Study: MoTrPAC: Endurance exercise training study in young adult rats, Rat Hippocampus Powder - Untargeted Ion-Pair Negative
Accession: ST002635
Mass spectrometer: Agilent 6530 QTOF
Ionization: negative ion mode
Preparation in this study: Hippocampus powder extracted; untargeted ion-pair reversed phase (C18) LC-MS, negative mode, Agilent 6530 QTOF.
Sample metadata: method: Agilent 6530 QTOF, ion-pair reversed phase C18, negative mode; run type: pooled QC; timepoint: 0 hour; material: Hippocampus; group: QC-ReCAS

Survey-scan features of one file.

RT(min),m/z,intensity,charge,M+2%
7.20,651.135,1.5e3,-,-
7.20,1026.623,1.2e3,-,-
7.20,603.045,1.1e3,-,-
7.20,578.027,1.1e3,-,-
7.20,834.114,1.1e3,-,-
7.20,902.091,1.0e3,-,-
7.20,1012.632,1.0e3,2,-
7.20,644.989,9.0e2,-,-
7.20,962.028,8.8e2,-,-
7.20,258.991,8.7e2,-,-
7.22,782.060,3.6e3,1,-
7.22,468.128,2.6e3,-,-
7.22,1015.638,2.6e3,2,-
7.22,698.078,2.3e3,1,51
7.22,842.071,1.7e3,-,-
7.22,808.044,1.4e3,-,-
7.22,965.606,1.2e3,2,-
7.22,729.015,8.4e2,-,-
7.24,638.022,2.2e3,-,-
7.24,804.040,1.4e3,-,-
7.24,640.949,1.2e3,-,-
7.24,800.025,1.2e3,-,-
7.24,429.014,1.0e3,-,-
7.25,346.296,1.4e3,-,-
7.27,464.986,8.6e2,-,-
7.29,985.154,1.6e3,1,-
7.29,1007.134,1.5e3,1,-
7.30,664.960,1.5e3,1,-
7.34,583.958,8.9e2,-,-
7.35,508.033,1.1e3,-,-
7.35,465.986,9.8e2,-,-
7.35,426.029,8.5e2,-,-
7.35,583.963,8.3e2,-,-
7.37,456.996,1.5e3,-,-
7.37,483.958,9.0e2,-,-
7.39,506.003,1.6e3,-,-
7.39,482.984,1.5e3,-,-
7.39,710.993,1.3e3,-,-
7.39,627.018,1.1e3,-,-
7.39,502.017,8.7e2,-,-
7.40,217.003,2.6e3,-,-
7.40,622.974,2.0e3,-,-
7.40,511.016,1.9e3,-,-
7.40,299.006,1.6e3,-,-
7.40,640.938,1.4e3,-,-
7.40,588.974,1.2e3,-,-
7.40,700.925,1.1e3,-,-
7.42,522.970,2.6e3,-,-
7.42,340.994,1.8e3,-,-
7.42,100.934,1.6e3,-,-
7.42,398.982,1.5e3,-,-
7.42,425.972,1.3e3,-,-
7.42,322.044,1.2e3,-,-
7.42,588.005,9.7e2,-,-
7.42,746.966,9.3e2,-,-
7.42,551.033,8.6e2,-,-
7.44,546.989,2.0e3,1,-
7.44,499.987,9.8e2,-,-
7.44,728.956,8.8e2,-,-
7.45,704.973,1.7e3,-,-
7.45,464.991,9.9e2,-,-
7.45,828.959,9.3e2,-,-
7.45,400.976,8.7e2,-,-
7.47,682.957,1.3e3,-,-
7.47,558.962,1.1e3,-,-
7.49,507.002,1.9e3,-,-
7.49,524.973,1.7e3,-,-
7.49,662.990,1.6e3,-,-
7.49,518.954,1.4e3,-,-
7.49,526.975,1.1e3,-,-
7.49,590.980,1.1e3,-,-
7.49,666.961,8.6e2,-,-
7.50,187.982,2.9e3,-,-
7.50,638.966,1.4e3,-,-
7.50,642.950,1.1e3,-,-
7.50,555.008,1.1e3,-,-
7.52,548.991,2.3e3,-,-
7.52,513.016,1.7e3,-,-
7.52,103.004,1.6e3,-,-
7.52,424.999,1.6e3,-,-
7.52,606.976,1.5e3,-,-
7.52,600.958,1.5e3,-,-
7.52,624.967,1.3e3,-,-
7.52,550.991,1.2e3,-,-
7.52,632.965,1.0e3,-,-
7.52,468.986,9.8e2,-,-
7.52,610.956,9.3e2,-,-
7.52,616.977,8.5e2,-,-
7.54,350.109,2.8e3,-,-
7.54,475.004,1.5e3,-,-
7.54,442.970,1.2e3,-,-
7.54,650.963,1.1e3,-,-
7.54,724.954,1.1e3,-,-
7.54,584.962,9.0e2,-,-
7.54,476.136,8.5e2,-,-
7.55,566.962,1.4e3,-,-
7.55,431.015,1.3e3,-,-
7.55,654.991,1.1e3,-,-
7.55,514.117,1.1e3,-,-
7.55,648.968,1.1e3,-,-
7.55,661.006,9.2e2,-,-
7.57,474.967,1.3e3,-,-
7.57,579.002,1.1e3,-,-
7.59,490.988,1.7e3,-,-
7.59,572.989,1.6e3,-,-
7.59,658.936,1.1e3,-,-
7.59,646.965,8.5e2,-,-
7.60,497.001,1.5e3,-,-
7.60,684.946,1.0e3,-,-
7.62,214.181,2.3e3,-,-
7.62,374.992,1.5e3,-,-
7.62,621.000,1.2e3,-,-
7.62,499.987,9.8e2,-,-
7.62,764.947,9.0e2,-,-
7.62,688.974,8.8e2,-,-
7.62,434.954,8.4e2,-,-
7.64,746.968,9.5e2,-,-
7.64,698.952,8.9e2,-,-
7.65,628.992,2.4e3,-,-
7.65,664.963,1.6e3,-,-
7.65,593.019,1.5e3,-,-
7.65,613.005,1.1e3,-,-
7.65,496.163,9.5e2,-,-
7.65,476.143,9.1e2,-,-
7.65,786.977,9.0e2,-,-
7.65,566.976,9.0e2,-,-
7.67,536.176,2.3e3,-,-
7.67,546.989,2.0e3,1,-
7.67,660.168,1.4e3,-,-
7.67,578.165,1.4e3,-,-
7.67,99.926,1.3e3,-,-
7.67,686.977,1.2e3,-,-
7.67,347.012,1.1e3,-,-
7.67,484.976,1.1e3,-,-
7.67,398.984,9.8e2,-,-
7.67,658.930,9.2e2,-,-
7.67,382.987,8.9e2,-,-
7.69,372.171,1.4e3,-,-
7.69,549.030,1.2e3,-,-
7.69,464.987,1.1e3,-,-
7.69,722.952,1.1e3,-,-
7.69,627.013,1.0e3,-,-
7.70,141.018,2.3e3,-,-
7.70,440.969,1.9e3,-,-
7.70,669.005,1.9e3,-,-
7.70,472.147,1.3e3,-,-
7.70,670.981,1.0e3,-,-
7.70,751.005,1.0e3,-,-
7.70,742.170,9.3e2,-,-
7.70,762.962,9.2e2,-,-
7.70,467.025,9.0e2,-,-
7.70,706.956,8.6e2,-,-
7.70,618.918,8.6e2,-,-
7.72,381.009,3.2e3,-,-
7.72,387.026,3.1e3,-,-
7.72,469.029,2.5e3,1,-
7.72,454.174,2.4e3,-,-
7.72,59.015,2.3e3,-,-
7.72,562.986,2.2e3,-,-
7.72,622.975,1.9e3,-,-
7.72,551.031,1.8e3,-,-
7.72,604.972,1.7e3,-,-
7.72,460.191,1.6e3,-,-
7.72,540.972,1.5e3,-,-
7.72,640.958,1.3e3,-,-
7.72,752.984,1.3e3,-,-
7.72,704.975,1.3e3,-,-
7.72,424.001,1.2e3,-,-
7.72,554.149,1.1e3,-,-
7.72,518.949,1.0e3,-,-
7.72,631.965,8.6e2,-,-
7.72,463.165,8.6e2,-,-
7.74,511.017,2.5e3,-,-
7.74,545.013,2.2e3,-,-
7.74,556.970,1.9e3,-,-
7.74,507.976,1.6e3,-,-
7.74,305.023,1.6e3,-,-
7.74,538.994,1.5e3,-,-
7.74,564.975,1.5e3,-,-
7.74,390.142,1.3e3,-,-
7.74,429.014,1.3e3,-,-
7.74,618.180,1.1e3,-,-
7.74,579.008,1.0e3,-,-
7.74,792.996,9.6e2,-,-
7.74,582.962,9.4e2,-,-
7.74,955.973,8.7e2,-,-
7.74,581.138,8.4e2,-,-
7.74,663.990,8.3e2,-,-
7.75,598.960,2.4e3,-,-
7.75,143.991,1.6e3,-,-
7.75,378.187,1.6e3,-,-
7.75,710.994,1.5e3,-,-
7.75,457.148,1.4e3,-,-
7.75,542.192,1.3e3,-,-
7.75,538.999,1.3e3,-,-
7.75,215.921,1.2e3,-,-
7.75,565.958,1.0e3,-,-
7.75,584.984,1.0e3,-,-
7.75,475.120,8.7e2,-,-
7.75,299.158,8.4e2,-,-
7.75,616.919,8.4e2,-,-
7.77,498.985,2.9e3,-,-
7.77,296.184,1.7e3,-,-
7.77,589.978,1.6e3,-,-
7.77,398.981,1.6e3,-,-
7.77,425.973,1.3e3,-,-
7.79,562.990,1.8e3,-,-
7.79,525.948,1.2e3,-,-
7.79,549.963,1.1e3,-,-
7.83,465.987,1.0e3,-,-
7.87,609.958,1.0e3,-,-
7.88,420.998,2.3e3,-,-
7.88,832.980,1.2e3,-,-
7.88,527.960,1.2e3,-,-
7.88,423.970,1.0e3,-,-
7.88,448.997,1.0e3,-,-
7.90,691.028,2.1e3,-,-
7.90,509.016,2.0e3,-,-
7.90,1100.039,1.9e3,-,-
7.90,429.988,1.9e3,-,-
7.90,427.014,1.9e3,-,-
7.90,405.031,1.5e3,-,-
7.90,606.983,1.3e3,-,-
7.90,661.080,1.3e3,-,-
7.90,1031.028,1.2e3,-,-
7.90,769.991,1.1e3,1,-
7.90,438.972,1.1e3,-,-
7.90,789.003,1.1e3,-,-
7.90,791.965,9.0e2,-,-
7.92,1015.063,3.5e3,1,-
7.92,754.024,3.2e3,1,-
7.92,839.000,2.1e3,1,-
7.92,971.098,1.9e3,1,-
7.92,503.000,1.9e3,1,-
7.92,524.982,1.5e3,-,-
7.92,486.968,1.4e3,-,-
7.92,577.960,1.4e3,-,-
7.92,748.008,1.2e3,-,-
7.92,1185.017,1.1e3,-,-
7.92,560.201,9.5e2,-,-
7.92,542.953,9.2e2,-,-
7.92,607.952,8.7e2,-,-
7.93,492.983,2.4e3,1,-
7.93,422.954,1.2e3,-,-
7.93,923.979,9.8e2,-,-
7.93,984.992,8.5e2,-,-
7.95,511.992,9.9e2,-,-
8.00,686.087,1.8e3,1,-
8.00,708.067,1.0e3,-,-
8.00,693.059,9.7e2,-,-
8.02,671.076,3.3e3,-,-
8.03,732.080,2.2e3,-,-
8.03,817.056,2.2e3,-,-
8.03,1102.107,1.4e3,-,-
8.03,1095.137,1.4e3,-,-
8.03,832.067,1.3e3,-,-
8.03,1056.113,1.2e3,-,-
8.03,447.029,1.2e3,-,-
8.03,1080.127,1.2e3,-,-
8.03,902.033,9.5e2,-,-
8.03,381.006,8.7e2,-,-
8.03,802.045,8.5e2,-,-
8.05,725.108,3.0e3,1,-
8.05,362.050,2.6e3,-,-
8.05,747.091,1.6e3,-,-
8.05,432.017,1.4e3,-,-
8.05,1117.120,1.3e3,1,-
8.05,717.070,1.3e3,1,-
8.05,1073.156,1.1e3,-,-
8.05,1058.144,9.6e2,-,-
8.08,556.969,8.5e2,-,-
8.15,161.914,8.8e2,-,-
8.20,547.990,1.1e3,-,-
8.23,638.973,8.9e2,-,-
8.42,465.986,9.5e2,-,-
8.47,116.929,1.5e3,-,-
8.52,608.030,2.2e3,1,-
8.52,614.048,2.2e3,-,-
8.52,970.034,1.9e3,-,-
8.52,586.048,1.5e3,-,-
8.52,690.033,1.4e3,-,-
8.52,509.994,9.5e2,-,-
8.52,613.979,9.1e2,-,-
8.53,409.052,3.3e3,1,-
8.53,707.138,2.9e3,-,-
8.53,1073.154,2.6e3,2,-
8.53,361.075,2.5e3,-,-
8.53,1106.127,2.5e3,1,-
8.53,504.045,2.5e3,1,-
8.53,1099.162,2.2e3,-,-
8.53,368.038,2.2e3,-,-
8.53,672.123,1.6e3,-,-
8.53,461.996,1.6e3,-,-
8.53,529.002,1.6e3,-,-
8.53,507.020,1.5e3,-,-
8.53,797.104,1.4e3,1,-
8.53,749.039,1.1e3,-,-
8.53,1160.133,1.1e3,-,-
8.53,589.024,8.4e2,-,-
8.55,444.027,3.3e3,-,-
8.55,813.071,3.2e3,1,25
8.55,1163.104,3.0e3,1,30
8.55,794.062,2.8e3,1,-
8.55,218.103,2.7e3,-,-
8.55,535.019,2.5e3,-,-
8.55,1096.099,2.5e3,1,65
8.55,446.991,2.3e3,-,-
8.55,956.193,2.2e3,1,-
8.55,453.015,1.8e3,-,-
8.55,1118.083,1.8e3,1,59
8.55,1182.119,1.8e3,1,-
8.55,1191.105,1.6e3,1,-
8.55,815.027,1.4e3,-,-
8.55,1054.203,1.4e3,-,-
8.55,1122.098,1.4e3,1,-
8.55,1084.646,1.2e3,-,-
8.55,459.197,1.2e3,-,-
8.55,617.022,1.2e3,-,-
8.55,544.000,1.1e3,-,-
8.55,1184.067,1.1e3,-,-
8.55,663.134,1.0e3,-,-
8.55,1184.138,1.0e3,-,-
8.55,1142.103,9.4e2,-,-
8.55,1055.009,9.4e2,-,-
8.55,812.036,8.8e2,-,-
8.55,778.093,8.6e2,-,-
8.55,917.058,8.5e2,-,-
8.57,526.028,3.5e3,1,-
8.57,1100.118,3.3e3,1,27
8.57,791.088,2.8e3,1,-
8.57,730.119,2.6e3,-,-
8.57,819.084,2.2e3,-,-
8.57,816.044,1.9e3,1,-
8.57,1185.089,1.8e3,1,31
8.57,1081.141,1.5e3,2,-
8.57,609.129,1.3e3,-,-
8.57,835.054,1.2e3,1,-
8.57,926.334,1.1e3,-,-
8.57,382.109,9.8e2,-,-
8.57,670.092,9.8e2,-,-
8.57,1035.152,9.7e2,-,-
8.57,888.635,8.8e2,2,-
8.57,546.976,8.4e2,-,-
8.58,516.011,3.1e3,-,-
8.58,879.038,2.0e3,-,-
8.58,693.005,8.6e2,-,-
8.60,822.061,1.7e3,-,-
8.60,537.994,1.4e3,-,-
8.60,611.005,1.0e3,-,-
8.60,685.963,1.0e3,-,-
8.62,1011.311,2.3e3,1,-
8.62,1096.289,1.5e3,1,-
8.62,685.972,1.1e3,-,-
8.63,600.989,1.4e3,-,-
8.63,545.014,8.9e2,-,-
8.80,465.985,1.1e3,-,-
8.83,422.997,1.4e3,-,-
8.87,505.001,1.5e3,-,-
8.87,387.026,1.0e3,-,-
8.97,132.923,1.1e3,-,-
8.97,409.043,9.3e2,-,-
9.02,1002.169,2.1e3,1,-
9.02,926.007,1.0e3,-,-
9.03,740.085,2.9e3,1,28
9.03,1024.151,9.8e2,-,-
9.03,810.336,8.9e2,-,-
9.05,734.066,2.0e3,-,-
9.05,756.050,1.7e3,1,-
9.05,733.050,1.5e3,-,-
9.05,940.203,9.2e2,-,-
9.05,739.024,8.3e2,-,-
9.07,978.979,1.7e3,-,-
9.07,847.047,1.2e3,-,-
9.07,961.192,1.2e3,2,-
9.07,950.193,1.1e3,2,-
9.07,969.170,9.1e2,-,-
9.07,972.176,8.9e2,2,-
9.08,667.064,2.3e3,1,66
9.08,844.356,2.1e3,1,-
9.08,753.081,1.7e3,-,-
9.08,802.312,1.6e3,-,-
9.10,677.090,3.3e3,-,-
9.10,762.067,2.0e3,1,-
9.10,671.074,1.9e3,-,-
9.10,1166.272,1.0e3,-,-
9.10,841.028,9.6e2,-,-
9.10,731.100,9.0e2,-,-
9.12,661.126,1.2e3,-,-
9.13,817.160,2.1e3,1,-
9.13,576.105,1.8e3,1,-
9.13,826.103,8.5e2,-,-
9.18,117.019,1.7e3,-,-
9.22,712.160,3.0e3,1,-
9.22,844.160,2.4e3,1,-
9.22,822.180,1.9e3,1,-
9.22,866.142,1.5e3,1,-
9.22,734.140,9.5e2,-,-
9.23,714.113,2.3e3,-,-
9.23,536.069,2.3e3,-,-
9.23,651.118,1.4e3,-,-
